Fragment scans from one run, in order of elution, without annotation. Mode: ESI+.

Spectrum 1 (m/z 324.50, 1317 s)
m/z (Th) | 57.069 | 71.086 | 81.070 | 83.086 | 85.101 | 95.086 | 109.101 | 123.117 | 137.132 | 221.229 | 239.238 | 240.242 | 257.249 | 312.362 | 313.274 | 314.278 | 315.277
Relative | 12 | 11 | 6 | 5 | 8 | 11 | 6 | 8 | 4 | 3 | 45 | 12 | 12 | 8 | 100 | 40 | 9

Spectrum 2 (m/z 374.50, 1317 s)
m/z (Th) | 118.086 | 149.023 | 277.145 | 315.278 | 345.281 | 346.223 | 353.265 | 354.269 | 355.272 | 356.238 | 356.318 | 357.158 | 357.304 | 358.234 | 368.315 | 368.395 | 369.240 | 369.347 | 370.242 | 370.355 | 371.241
Relative | 4 | 10 | 6 | 6 | 4 | 3 | 100 | 54 | 9 | 6 | 3 | 5 | 3 | 3 | 4 | 3 | 41 | 3 | 15 | 4 | 7

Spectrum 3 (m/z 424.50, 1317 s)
m/z (Th) | 120.079 | 129.018 | 149.023 | 150.060 | 166.085 | 185.082 | 185.115 | 329.158 | 385.314 | 399.331 | 401.248 | 402.254 | 402.346 | 404.312 | 405.325 | 407.340 | 408.322 | 409.217 | 409.315 | 410.330 | 412.340 | 414.235 | 414.297 | 415.256 | 416.282 | 417.322 | 419.353 | 421.340
Relative | 26 | 27 | 100 | 20 | 36 | 32 | 23 | 40 | 21 | 31 | 21 | 19 | 26 | 31 | 49 | 29 | 18 | 19 | 22 | 23 | 20 | 22 | 22 | 21 | 31 | 34 | 21 | 30

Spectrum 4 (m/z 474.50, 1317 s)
m/z (Th) | 147.067 | 149.060 | 171.141 | 341.021 | 342.026 | 377.345 | 395.355 | 396.360 | 417.372 | 419.358 | 429.089 | 429.336 | 435.362 | 441.344 | 445.121 | 451.348 | 455.376 | 456.385 | 457.293 | 459.311 | 461.305 | 462.363 | 463.361 | 464.359 | 465.349 | 466.366 | 469.329 | 471.346
Relative | 23 | 30 | 72 | 56 | 22 | 43 | 100 | 27 | 30 | 41 | 40 | 25 | 23 | 28 | 50 | 22 | 61 | 23 | 24 | 25 | 25 | 22 | 30 | 70 | 33 | 22 | 57 | 21

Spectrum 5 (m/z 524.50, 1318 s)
m/z (Th) | 107.049 | 147.067 | 149.059 | 158.911 | 167.070 | 174.887 | 176.882 | 184.073 | 281.052 | 282.050 | 283.053 | 415.036 | 419.350 | 420.351 | 475.413 | 476.414 | 503.106 | 503.332 | 505.332 | 506.360 | 507.334 | 508.575 | 519.140 | 520.147 | 520.342 | 521.362 | 522.355 | 522.591
Relative | 14 | 23 | 56 | 22 | 35 | 60 | 14 | 31 | 66 | 16 | 14 | 14 | 91 | 32 | 100 | 33 | 16 | 20 | 14 | 18 | 16 | 22 | 23 | 12 | 15 | 13 | 17 | 39

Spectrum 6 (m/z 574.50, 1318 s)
m/z (Th) | 104.107 | 184.074 | 313.276 | 527.255 | 528.264 | 534.398 | 550.628 | 551.505 | 551.635 | 552.404 | 552.636 | 553.416 | 554.417 | 556.446 | 557.457 | 559.462 | 560.402 | 561.402 | 561.493 | 562.331 | 563.265 | 564.263 | 565.272 | 565.447 | 569.433 | 570.439 | 571.440 | 572.439
Relative | 8 | 34 | 10 | 14 | 7 | 9 | 70 | 8 | 25 | 100 | 6 | 41 | 13 | 8 | 6 | 11 | 6 | 6 | 6 | 11 | 53 | 21 | 5 | 6 | 46 | 29 | 18 | 6

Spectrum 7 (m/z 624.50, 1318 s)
m/z (Th) | 221.083 | 355.068 | 356.070 | 415.249 | 543.228 | 545.229 | 591.468 | 600.509 | 601.185 | 601.516 | 603.190 | 603.416 | 603.533 | 605.405 | 606.442 | 607.451 | 609.459 | 610.180 | 611.185 | 611.365 | 612.181 | 612.365 | 613.182 | 616.375 | 617.159 | 617.424 | 619.159 | 621.410
Relative | 22 | 65 | 34 | 23 | 54 | 19 | 27 | 45 | 35 | 48 | 22 | 22 | 56 | 19 | 38 | 48 | 68 | 100 | 64 | 31 | 44 | 23 | 24 | 39 | 58 | 49 | 30 | 25

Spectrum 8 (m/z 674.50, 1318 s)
m/z (Th) | 184.075 | 313.275 | 331.284 | 348.311 | 353.268 | 354.272 | 369.241 | 413.306 | 429.093 | 495.266 | 543.230 | 551.335 | 607.389 | 608.394 | 650.444 | 651.439 | 651.534 | 652.448 | 652.531 | 653.491 | 658.518 | 663.454 | 664.453 | 665.450 | 669.416 | 670.535 | 671.430 | 672.524
Relative | 13 | 19 | 33 | 14 | 100 | 19 | 28 | 16 | 11 | 17 | 23 | 13 | 21 | 10 | 13 | 13 | 23 | 8 | 16 | 12 | 10 | 73 | 33 | 27 | 9 | 8 | 11 | 43

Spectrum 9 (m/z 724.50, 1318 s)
m/z (Th) | 184.075 | 185.079 | 682.466 | 685.447 | 701.409 | 701.562 | 702.423 | 703.580 | 704.579 | 705.594 | 706.521 | 706.592 | 707.511 | 708.503 | 709.517 | 716.552 | 717.572 | 718.565 | 719.556 | 720.579 | 721.552 | 722.536 | 724.509
Relative | 100 | 12 | 4 | 4 | 8 | 5 | 5 | 65 | 32 | 25 | 5 | 10 | 27 | 15 | 5 | 14 | 10 | 6 | 9 | 5 | 6 | 3 | 3

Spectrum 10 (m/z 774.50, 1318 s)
m/z (Th) | 184.074 | 185.079 | 739.473 | 751.567 | 752.559 | 754.536 | 756.556 | 757.557 | 758.568 | 759.575 | 760.586 | 761.591 | 762.593 | 763.586 | 764.535 | 765.523 | 766.551 | 767.551 | 768.577 | 769.574 | 770.576 | 771.516 | 771.579 | 772.577
Relative | 53 | 14 | 5 | 4 | 4 | 6 | 38 | 20 | 21 | 14 | 100 | 54 | 17 | 4 | 7 | 3 | 4 | 13 | 19 | 15 | 11 | 3 | 4 | 11

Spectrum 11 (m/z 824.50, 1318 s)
m/z (Th) | 184.074 | 185.079 | 761.456 | 785.452 | 786.451 | 804.565 | 805.568 | 806.572 | 807.575 | 808.579 | 809.579 | 810.602 | 811.613 | 812.619 | 813.626 | 818.509 | 820.529 | 821.534 | 822.536
Relative | 28 | 4 | 5 | 5 | 3 | 11 | 6 | 100 | 63 | 25 | 7 | 31 | 20 | 13 | 6 | 4 | 27 | 13 | 10

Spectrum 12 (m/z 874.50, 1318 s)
m/z (Th) | 298.995 | 527.252 | 543.230 | 575.504 | 576.515 | 599.502 | 600.506 | 601.523 | 603.528 | 625.519 | 627.537 | 850.550 | 850.625 | 851.565 | 852.581 | 854.581 | 856.559 | 857.512 | 858.552 | 859.538 | 860.536 | 861.546 | 862.532 | 869.542 | 870.555 | 871.550 | 872.563 | 874.495
Relative | 18 | 31 | 21 | 52 | 19 | 100 | 41 | 37 | 34 | 41 | 32 | 26 | 17 | 23 | 23 | 20 | 30 | 45 | 35 | 54 | 23 | 19 | 22 | 31 | 27 | 22 | 23 | 71

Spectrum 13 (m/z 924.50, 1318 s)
m/z (Th) | 298.993 | 625.521 | 626.534 | 627.532 | 628.541 | 844.529 | 845.516 | 885.555 | 900.492 | 901.517 | 902.543 | 903.517 | 904.558 | 907.539 | 908.547 | 909.558 | 910.558 | 911.453 | 911.565 | 912.462 | 913.515 | 913.614 | 918.481 | 919.493 | 920.471 | 921.480 | 921.994 | 924.510
Relative | 27 | 50 | 24 | 61 | 34 | 30 | 17 | 20 | 23 | 79 | 52 | 26 | 34 | 63 | 40 | 47 | 35 | 27 | 19 | 18 | 20 | 17 | 19 | 29 | 39 | 31 | 19 | 100

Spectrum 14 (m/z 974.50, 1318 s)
m/z (Th) | 527.259 | 543.230 | 545.236 | 820.518 | 821.542 | 844.543 | 952.598 | 953.477 | 956.504 | 958.532 | 958.633 | 959.441 | 959.640 | 960.826 | 961.463 | 961.628 | 962.456 | 962.576 | 962.808 | 963.478 | 963.685 | 964.479 | 965.505 | 966.624 | 967.669 | 970.663 | 971.616 | 972.850
Relative | 27 | 34 | 20 | 32 | 25 | 38 | 32 | 21 | 27 | 21 | 56 | 31 | 32 | 24 | 94 | 25 | 39 | 21 | 24 | 100 | 22 | 87 | 58 | 24 | 33 | 22 | 52 | 21

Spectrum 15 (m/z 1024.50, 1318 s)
m/z (Th) | 543.229 | 574.408 | 798.528 | 821.524 | 844.519 | 1000.696 | 1001.645 | 1002.624 | 1003.674 | 1004.531 | 1004.636 | 1008.686 | 1009.346 | 1010.723 | 1011.375 | 1012.426 | 1012.580 | 1012.740 | 1013.483 | 1014.760 | 1015.574 | 1016.640 | 1016.721 | 1017.555 | 1018.571 | 1020.692 | 1021.572 | 1022.766
Relative | 45 | 22 | 25 | 26 | 48 | 32 | 100 | 53 | 28 | 31 | 86 | 53 | 20 | 24 | 20 | 29 | 47 | 20 | 74 | 23 | 37 | 25 | 23 | 33 | 43 | 62 | 33 | 60

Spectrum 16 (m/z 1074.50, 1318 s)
m/z (Th) | 543.220 | 772.531 | 820.553 | 828.537 | 844.507 | 846.531 | 1050.779 | 1052.326 | 1052.504 | 1052.785 | 1053.703 | 1054.609 | 1055.351 | 1055.848 | 1056.605 | 1058.410 | 1058.914 | 1059.728 | 1060.762 | 1063.703 | 1064.724 | 1065.670 | 1065.795 | 1068.335 | 1068.715 | 1071.701 | 1072.286 | 1072.818
Relative | 20 | 20 | 42 | 34 | 42 | 32 | 19 | 19 | 19 | 19 | 38 | 47 | 33 | 43 | 24 | 19 | 22 | 65 | 100 | 81 | 67 | 21 | 22 | 45 | 29 | 39 | 19 | 24

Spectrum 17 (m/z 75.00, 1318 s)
m/z (Th) | 53.001 | 53.038 | 55.051 | 58.030 | 59.049 | 60.046 | 61.031 | 65.040 | 69.044 | 70.065
Relative | 13 | 6 | 4 | 5 | 100 | 13 | 6 | 5 | 17 | 5

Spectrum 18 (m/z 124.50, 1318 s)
m/z (Th) | 55.055 | 56.050 | 58.032 | 58.067 | 59.049 | 59.073 | 65.040 | 70.067 | 72.081 | 73.064 | 77.039 | 78.038 | 79.058 | 81.071 | 91.056 | 93.059 | 100.074 | 103.057 | 106.065 | 107.069 | 108.081 | 109.010 | 109.072 | 114.087 | 118.086 | 119.084 | 121.027 | 122.096
Relative | 13 | 8 | 11 | 61 | 100 | 16 | 40 | 16 | 12 | 25 | 18 | 12 | 13 | 13 | 24 | 17 | 10 | 10 | 18 | 17 | 13 | 18 | 9 | 18 | 99 | 13 | 19 | 37

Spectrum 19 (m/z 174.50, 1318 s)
m/z (Th) | 57.069 | 65.040 | 67.055 | 73.063 | 77.039 | 91.053 | 93.059 | 102.090 | 105.070 | 115.057 | 120.080 | 121.027 | 130.064 | 135.043 | 147.096 | 149.024 | 150.028 | 152.142 | 156.084 | 157.095 | 158.100 | 158.155 | 159.157 | 169.088 | 170.101 | 171.098 | 172.104 | 172.167
Relative | 10 | 6 | 5 | 9 | 7 | 7 | 6 | 15 | 6 | 9 | 6 | 5 | 7 | 8 | 6 | 34 | 6 | 9 | 5 | 7 | 9 | 100 | 12 | 7 | 11 | 7 | 7 | 7

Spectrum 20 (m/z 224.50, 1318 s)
m/z (Th) | 69.071 | 77.039 | 81.072 | 95.085 | 119.087 | 121.099 | 129.070 | 131.086 | 133.101 | 135.118 | 145.103 | 149.025 | 155.072 | 159.067 | 169.096 | 173.082 | 177.056 | 181.091 | 203.146 | 205.160 | 206.163 | 209.160 | 210.107 | 212.152 | 214.097 | 217.113 | 219.178 | 220.181
Relative | 10 | 11 | 10 | 12 | 12 | 10 | 12 | 11 | 16 | 18 | 15 | 100 | 16 | 20 | 17 | 18 | 10 | 10 | 15 | 64 | 11 | 12 | 15 | 13 | 13 | 21 | 34 | 37

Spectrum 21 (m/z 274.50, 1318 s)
m/z (Th) | 57.070 | 121.028 | 149.024 | 150.027 | 201.048 | 205.087 | 256.298 | 263.239 | 270.278
Relative | 3 | 4 | 100 | 16 | 4 | 7 | 8 | 4 | 13

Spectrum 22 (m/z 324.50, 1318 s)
m/z (Th) | 57.071 | 67.056 | 69.071 | 71.087 | 81.071 | 83.087 | 85.102 | 95.087 | 97.102 | 109.103 | 123.118 | 137.134 | 221.227 | 239.239 | 240.243 | 257.250 | 258.255 | 312.365 | 313.275 | 314.279 | 315.279
Relative | 16 | 4 | 4 | 14 | 7 | 6 | 13 | 14 | 4 | 8 | 8 | 5 | 4 | 50 | 13 | 17 | 3 | 8 | 100 | 45 | 10

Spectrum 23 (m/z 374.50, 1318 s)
m/z (Th) | 149.023 | 277.144 | 315.279 | 319.199 | 340.357 | 345.277 | 346.216 | 351.290 | 352.247 | 353.265 | 354.267 | 355.274 | 356.311 | 357.158 | 360.240 | 363.297 | 368.312 | 369.240 | 369.350 | 370.242 | 370.347 | 371.247
Relative | 16 | 9 | 3 | 4 | 6 | 3 | 6 | 3 | 4 | 100 | 31 | 5 | 7 | 7 | 3 | 4 | 3 | 33 | 11 | 7 | 7 | 5

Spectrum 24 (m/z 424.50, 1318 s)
m/z (Th) | 120.082 | 129.021 | 149.025 | 166.090 | 185.080 | 239.150 | 279.237 | 319.288 | 329.167 | 353.271 | 369.302 | 387.328 | 399.333 | 401.282 | 404.322 | 405.331 | 406.338 | 407.327 | 408.328 | 409.322 | 410.320 | 412.358 | 413.253 | 413.329 | 414.306 | 417.334 | 420.356 | 421.350
Relative | 45 | 23 | 100 | 44 | 28 | 19 | 20 | 22 | 21 | 18 | 19 | 21 | 33 | 27 | 44 | 32 | 21 | 57 | 22 | 19 | 19 | 23 | 25 | 35 | 28 | 43 | 36 | 40

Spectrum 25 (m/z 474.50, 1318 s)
m/z (Th) | 147.068 | 171.139 | 341.020 | 363.312 | 377.343 | 395.354 | 396.357 | 417.370 | 419.354 | 429.093 | 429.334 | 435.364 | 441.333 | 445.126 | 445.373 | 446.128 | 447.350 | 454.391 | 455.379 | 456.378 | 459.309 | 461.319 | 462.348 | 463.333 | 464.360 | 465.367 | 467.365 | 469.322
Relative | 21 | 77 | 48 | 23 | 60 | 100 | 31 | 20 | 42 | 36 | 28 | 23 | 22 | 32 | 22 | 23 | 35 | 30 | 50 | 25 | 33 | 26 | 22 | 22 | 50 | 40 | 25 | 68

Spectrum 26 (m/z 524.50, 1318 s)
m/z (Th) | 107.051 | 147.071 | 149.060 | 158.914 | 167.071 | 174.888 | 176.884 | 184.074 | 281.055 | 282.051 | 283.052 | 341.020 | 403.146 | 415.039 | 419.354 | 420.358 | 475.419 | 476.420 | 503.108 | 503.329 | 505.337 | 506.361 | 508.368 | 508.580 | 517.353 | 519.146 | 519.351 | 522.595
Relative | 17 | 16 | 57 | 18 | 29 | 65 | 15 | 33 | 58 | 16 | 14 | 11 | 13 | 15 | 95 | 31 | 100 | 35 | 18 | 15 | 12 | 15 | 13 | 19 | 12 | 23 | 13 | 36

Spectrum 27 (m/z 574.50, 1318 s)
m/z (Th) | 104.108 | 184.073 | 313.276 | 373.243 | 477.418 | 527.257 | 528.260 | 531.282 | 550.630 | 551.499 | 551.634 | 552.403 | 553.405 | 554.408 | 555.437 | 556.436 | 557.454 | 559.473 | 561.413 | 561.489 | 562.322 | 563.265 | 564.267 | 566.535 | 569.434 | 570.438 | 571.239 | 571.440
Relative | 7 | 39 | 8 | 5 | 5 | 22 | 7 | 5 | 69 | 7 | 31 | 100 | 48 | 12 | 6 | 6 | 6 | 9 | 6 | 9 | 17 | 45 | 12 | 6 | 49 | 31 | 7 | 11

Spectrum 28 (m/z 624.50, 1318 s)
m/z (Th) | 221.087 | 279.232 | 355.072 | 356.069 | 415.252 | 543.235 | 591.458 | 600.502 | 601.191 | 601.512 | 603.189 | 603.536 | 605.402 | 606.434 | 607.447 | 608.459 | 609.462 | 610.185 | 610.473 | 611.185 | 611.366 | 612.178 | 613.180 | 614.485 | 615.461 | 616.373 | 617.166 | 619.164
Relative | 18 | 16 | 57 | 21 | 24 | 52 | 23 | 26 | 26 | 38 | 22 | 20 | 40 | 35 | 33 | 21 | 42 | 100 | 20 | 55 | 31 | 46 | 18 | 23 | 39 | 30 | 29 | 24

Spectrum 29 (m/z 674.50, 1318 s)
m/z (Th) | 184.073 | 313.278 | 331.287 | 341.185 | 348.313 | 353.268 | 354.273 | 357.161 | 369.240 | 370.247 | 413.309 | 429.092 | 459.286 | 495.266 | 543.231 | 544.242 | 551.326 | 607.394 | 650.437 | 651.529 | 652.539 | 654.474 | 656.542 | 663.456 | 664.453 | 665.466 | 670.533 | 672.526
Relative | 14 | 17 | 36 | 8 | 19 | 100 | 29 | 12 | 41 | 8 | 16 | 8 | 8 | 10 | 20 | 8 | 14 | 21 | 9 | 31 | 10 | 8 | 9 | 69 | 33 | 13 | 8 | 35

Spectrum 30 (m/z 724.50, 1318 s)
m/z (Th) | 184.075 | 185.078 | 701.411 | 702.432 | 703.578 | 704.583 | 705.590 | 706.515 | 706.577 | 707.505 | 708.502 | 709.505 | 713.590 | 715.554 | 716.552 | 717.559 | 718.570 | 719.566 | 720.578 | 721.501 | 721.567 | 722.530
Relative | 100 | 10 | 9 | 4 | 67 | 32 | 24 | 11 | 8 | 34 | 17 | 8 | 3 | 4 | 13 | 7 | 11 | 6 | 4 | 4 | 4 | 7

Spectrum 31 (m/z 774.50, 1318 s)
m/z (Th) | 184.074 | 185.078 | 751.578 | 752.563 | 754.530 | 756.558 | 757.557 | 758.571 | 759.577 | 760.586 | 761.591 | 762.592 | 763.594 | 764.541 | 765.536 | 767.548 | 768.576 | 769.569 | 770.580 | 771.566 | 772.570
Relative | 59 | 11 | 4 | 3 | 4 | 35 | 18 | 20 | 12 | 100 | 52 | 22 | 5 | 6 | 3 | 11 | 20 | 13 | 12 | 5 | 9

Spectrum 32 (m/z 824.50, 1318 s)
m/z (Th) | 184.075 | 185.078 | 761.455 | 785.453 | 804.559 | 805.557 | 806.573 | 807.577 | 808.583 | 809.584 | 810.603 | 811.611 | 812.624 | 813.621 | 820.530 | 821.532 | 822.535
Relative | 24 | 4 | 4 | 4 | 9 | 6 | 100 | 66 | 20 | 8 | 28 | 14 | 12 | 5 | 21 | 11 | 9

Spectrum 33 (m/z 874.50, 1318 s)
m/z (Th) | 298.992 | 527.261 | 543.226 | 575.503 | 576.507 | 599.501 | 600.510 | 601.509 | 602.531 | 603.536 | 625.518 | 627.541 | 806.573 | 820.527 | 850.568 | 852.574 | 854.597 | 855.572 | 856.504 | 857.522 | 858.557 | 859.521 | 860.553 | 862.530 | 863.546 | 870.552 | 872.561 | 874.499
Relative | 22 | 18 | 29 | 51 | 23 | 100 | 41 | 52 | 19 | 43 | 33 | 26 | 18 | 20 | 57 | 29 | 22 | 18 | 18 | 55 | 28 | 56 | 46 | 17 | 19 | 28 | 37 | 57

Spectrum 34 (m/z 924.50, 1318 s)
m/z (Th) | 298.995 | 543.236 | 625.516 | 626.524 | 627.535 | 628.526 | 844.524 | 845.557 | 887.550 | 901.508 | 902.507 | 902.566 | 903.515 | 904.554 | 907.534 | 908.541 | 909.526 | 910.546 | 911.441 | 911.515 | 912.584 | 916.450 | 918.471 | 919.465 | 920.457 | 921.475 | 922.515 | 924.498
Relative | 29 | 14 | 93 | 34 | 68 | 34 | 20 | 23 | 22 | 91 | 60 | 25 | 46 | 16 | 53 | 27 | 28 | 35 | 15 | 15 | 16 | 15 | 40 | 21 | 27 | 24 | 25 | 100

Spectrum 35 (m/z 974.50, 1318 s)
m/z (Th) | 543.232 | 799.560 | 820.519 | 821.552 | 825.555 | 844.550 | 846.522 | 951.539 | 951.801 | 952.546 | 953.580 | 955.761 | 956.691 | 957.656 | 958.616 | 961.459 | 961.690 | 962.458 | 962.696 | 963.482 | 964.491 | 965.468 | 966.320 | 967.512 | 969.586 | 971.407 | 972.398 | 972.618
Relative | 25 | 22 | 38 | 30 | 31 | 33 | 24 | 58 | 23 | 27 | 23 | 23 | 24 | 31 | 41 | 66 | 26 | 49 | 21 | 100 | 60 | 31 | 23 | 22 | 23 | 46 | 23 | 23

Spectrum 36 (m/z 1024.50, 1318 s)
m/z (Th) | 543.229 | 562.307 | 767.514 | 844.539 | 1001.473 | 1001.636 | 1003.469 | 1003.668 | 1004.165 | 1007.581 | 1007.652 | 1008.510 | 1008.652 | 1009.302 | 1009.538 | 1010.550 | 1010.729 | 1012.581 | 1013.603 | 1013.691 | 1015.276 | 1015.555 | 1016.388 | 1016.546 | 1016.833 | 1019.611 | 1022.761
Relative | 85 | 34 | 39 | 68 | 48 | 77 | 38 | 32 | 32 | 58 | 32 | 32 | 84 | 58 | 32 | 42 | 32 | 100 | 45 | 52 | 64 | 58 | 52 | 91 | 58 | 52 | 45

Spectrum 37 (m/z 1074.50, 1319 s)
m/z (Th) | 543.243 | 741.509 | 768.539 | 798.511 | 935.477 | 939.481 | 963.469 | 1051.644 | 1053.746 | 1057.380 | 1058.616 | 1059.705 | 1061.241 | 1061.622 | 1061.821 | 1065.367 | 1065.754 | 1066.624 | 1067.633 | 1068.651 | 1069.323 | 1069.630 | 1069.755 | 1070.550 | 1070.795 | 1071.742 | 1072.491 | 1072.616
Relative | 17 | 18 | 15 | 24 | 26 | 26 | 17 | 35 | 24 | 17 | 24 | 17 | 17 | 21 | 14 | 17 | 42 | 45 | 32 | 100 | 28 | 35 | 35 | 45 | 40 | 28 | 28 | 24

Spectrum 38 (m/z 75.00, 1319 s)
m/z (Th) | 50.016 | 53.002 | 53.039 | 58.066 | 59.049 | 60.045 | 61.029 | 65.038 | 69.045 | 70.066 | 72.043 | 73.060
Relative | 3 | 13 | 8 | 5 | 100 | 14 | 15 | 4 | 15 | 6 | 5 | 5

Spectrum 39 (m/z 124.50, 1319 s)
m/z (Th) | 58.066 | 59.050 | 59.073 | 65.040 | 66.043 | 70.066 | 72.083 | 73.065 | 77.039 | 79.055 | 80.051 | 89.064 | 91.056 | 93.058 | 103.057 | 106.067 | 107.071 | 109.013 | 109.070 | 114.092 | 115.056 | 115.081 | 117.075 | 118.089 | 119.090 | 121.031 | 121.092 | 122.097
Relative | 62 | 100 | 23 | 46 | 9 | 9 | 20 | 34 | 33 | 20 | 16 | 9 | 26 | 16 | 16 | 18 | 18 | 24 | 9 | 11 | 15 | 9 | 9 | 85 | 12 | 27 | 12 | 28

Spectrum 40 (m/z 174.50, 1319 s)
m/z (Th) | 55.055 | 57.072 | 73.065 | 91.055 | 93.065 | 102.093 | 105.070 | 107.083 | 117.072 | 120.085 | 121.033 | 128.059 | 133.063 | 135.102 | 142.073 | 143.083 | 149.025 | 150.025 | 152.141 | 156.081 | 158.101 | 158.156 | 159.159 | 161.104 | 163.132 | 170.095 | 171.105 | 172.100
Relative | 5 | 8 | 5 | 4 | 7 | 14 | 6 | 4 | 5 | 6 | 5 | 5 | 4 | 11 | 4 | 5 | 27 | 6 | 5 | 7 | 8 | 100 | 14 | 5 | 5 | 8 | 4 | 8

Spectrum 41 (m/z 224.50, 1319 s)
m/z (Th) | 57.071 | 69.070 | 77.040 | 109.101 | 119.086 | 129.068 | 135.116 | 141.002 | 145.100 | 149.023 | 150.025 | 155.078 | 158.029 | 159.067 | 161.069 | 177.056 | 177.126 | 191.156 | 195.135 | 203.065 | 205.160 | 206.157 | 207.167 | 211.168 | 217.107 | 219.173 | 220.178 | 221.175
Relative | 16 | 13 | 10 | 11 | 11 | 10 | 16 | 12 | 11 | 100 | 11 | 11 | 10 | 20 | 15 | 12 | 12 | 10 | 13 | 12 | 83 | 18 | 17 | 10 | 25 | 26 | 32 | 10

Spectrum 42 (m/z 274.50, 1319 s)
m/z (Th) | 57.070 | 121.029 | 149.023 | 150.026 | 205.086 | 256.298 | 270.278
Relative | 3 | 4 | 100 | 16 | 6 | 7 | 15

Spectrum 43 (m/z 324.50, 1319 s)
m/z (Th) | 57.070 | 67.055 | 69.070 | 71.086 | 81.070 | 83.086 | 85.102 | 95.086 | 97.102 | 109.101 | 123.117 | 137.133 | 185.116 | 221.226 | 239.238 | 240.241 | 257.249 | 258.251 | 312.363 | 313.274 | 314.278 | 315.277
Relative | 15 | 3 | 4 | 13 | 6 | 6 | 9 | 12 | 4 | 8 | 7 | 5 | 5 | 5 | 49 | 14 | 17 | 4 | 13 | 100 | 98 | 10

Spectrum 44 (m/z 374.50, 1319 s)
m/z (Th) | 118.085 | 129.056 | 149.025 | 167.035 | 277.148 | 319.197 | 335.283 | 338.341 | 340.361 | 341.095 | 345.283 | 346.221 | 352.255 | 353.269 | 354.274 | 355.275 | 356.242 | 356.323 | 357.166 | 358.239 | 363.310 | 368.393 | 369.241 | 369.351 | 370.246 | 370.351 | 371.242 | 371.338
Relative | 3 | 4 | 13 | 3 | 8 | 3 | 5 | 4 | 6 | 3 | 7 | 4 | 4 | 100 | 30 | 8 | 3 | 4 | 6 | 4 | 4 | 4 | 30 | 9 | 7 | 9 | 4 | 3

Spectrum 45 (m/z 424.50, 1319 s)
m/z (Th) | 120.082 | 129.021 | 133.090 | 149.025 | 166.087 | 167.037 | 171.134 | 185.083 | 185.117 | 239.150 | 259.156 | 319.287 | 387.332 | 401.255 | 403.229 | 404.310 | 405.332 | 407.180 | 407.326 | 411.320 | 413.223 | 413.300 | 414.306 | 415.272 | 419.336 | 420.299 | 420.350 | 421.350
Relative | 58 | 36 | 29 | 100 | 83 | 28 | 22 | 39 | 55 | 22 | 42 | 25 | 36 | 32 | 23 | 38 | 41 | 26 | 26 | 38 | 29 | 32 | 30 | 34 | 22 | 33 | 22 | 30

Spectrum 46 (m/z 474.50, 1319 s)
m/z (Th) | 149.059 | 171.138 | 223.169 | 281.050 | 341.018 | 377.340 | 395.353 | 417.366 | 419.353 | 429.090 | 430.094 | 431.357 | 435.363 | 441.348 | 445.125 | 446.124 | 447.346 | 451.366 | 455.375 | 456.372 | 458.310 | 459.311 | 463.356 | 464.367 | 465.365 | 469.321 | 470.333 | 471.318
Relative | 28 | 84 | 24 | 30 | 59 | 42 | 100 | 35 | 45 | 36 | 24 | 27 | 25 | 27 | 55 | 27 | 34 | 26 | 59 | 33 | 25 | 47 | 50 | 59 | 43 | 57 | 26 | 25

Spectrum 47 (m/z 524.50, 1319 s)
m/z (Th) | 147.068 | 149.060 | 158.912 | 167.070 | 174.887 | 176.884 | 184.074 | 281.051 | 282.051 | 283.050 | 415.039 | 419.353 | 420.359 | 475.413 | 476.418 | 503.103 | 503.333 | 505.332 | 506.365 | 507.350 | 508.368 | 508.584 | 509.361 | 510.390 | 519.141 | 521.353 | 522.363 | 522.594
Relative | 18 | 53 | 30 | 27 | 82 | 16 | 31 | 62 | 25 | 19 | 14 | 89 | 27 | 100 | 38 | 22 | 17 | 17 | 17 | 19 | 17 | 23 | 13 | 15 | 26 | 15 | 22 | 38

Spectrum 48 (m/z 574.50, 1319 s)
m/z (Th) | 104.108 | 158.916 | 184.075 | 313.276 | 371.233 | 527.258 | 534.392 | 543.235 | 550.631 | 551.373 | 551.514 | 551.632 | 552.407 | 552.641 | 553.415 | 554.429 | 557.451 | 559.470 | 560.409 | 561.387 | 561.498 | 562.328 | 563.270 | 564.270 | 569.439 | 570.441 | 571.445 | 572.436
Relative | 14 | 10 | 44 | 8 | 9 | 27 | 9 | 8 | 75 | 7 | 10 | 39 | 100 | 9 | 52 | 11 | 10 | 10 | 10 | 8 | 9 | 20 | 47 | 23 | 68 | 29 | 16 | 8

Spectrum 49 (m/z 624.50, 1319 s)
m/z (Th) | 174.886 | 355.069 | 356.069 | 415.253 | 543.232 | 544.242 | 591.456 | 600.499 | 601.190 | 601.506 | 603.538 | 604.537 | 605.397 | 606.439 | 607.451 | 609.464 | 610.186 | 611.185 | 611.369 | 612.182 | 613.185 | 614.475 | 615.455 | 616.368 | 617.160 | 617.412 | 619.159 | 621.407
Relative | 21 | 67 | 29 | 31 | 48 | 20 | 27 | 37 | 21 | 56 | 38 | 23 | 48 | 50 | 36 | 42 | 100 | 53 | 27 | 40 | 18 | 22 | 26 | 38 | 56 | 31 | 29 | 19

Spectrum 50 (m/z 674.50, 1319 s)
m/z (Th) | 184.074 | 313.276 | 331.286 | 353.269 | 354.272 | 357.160 | 369.242 | 413.310 | 429.089 | 459.283 | 495.268 | 543.234 | 551.331 | 552.337 | 607.394 | 608.398 | 650.450 | 651.452 | 651.546 | 652.543 | 653.518 | 659.394 | 663.453 | 664.462 | 665.441 | 670.531 | 671.454 | 672.526
Relative | 16 | 14 | 18 | 100 | 27 | 15 | 27 | 20 | 13 | 12 | 17 | 26 | 16 | 9 | 20 | 9 | 12 | 19 | 20 | 10 | 11 | 12 | 78 | 41 | 25 | 14 | 14 | 52

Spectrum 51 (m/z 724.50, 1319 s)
m/z (Th) | 184.074 | 185.078 | 682.465 | 682.564 | 683.564 | 701.412 | 701.543 | 703.576 | 704.577 | 705.588 | 706.539 | 707.504 | 708.505 | 709.499 | 713.470 | 715.556 | 716.554 | 717.565 | 718.577 | 719.563 | 721.501 | 721.573 | 722.543
Relative | 100 | 12 | 4 | 3 | 4 | 8 | 6 | 68 | 32 | 21 | 18 | 32 | 14 | 6 | 4 | 4 | 14 | 12 | 8 | 8 | 3 | 4 | 7

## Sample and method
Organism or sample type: Homo sapiens
MS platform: TripleTOF 5600+
Run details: clinical group: NASH without carcinoma; material: serum; method: SWATH positive mode
Project: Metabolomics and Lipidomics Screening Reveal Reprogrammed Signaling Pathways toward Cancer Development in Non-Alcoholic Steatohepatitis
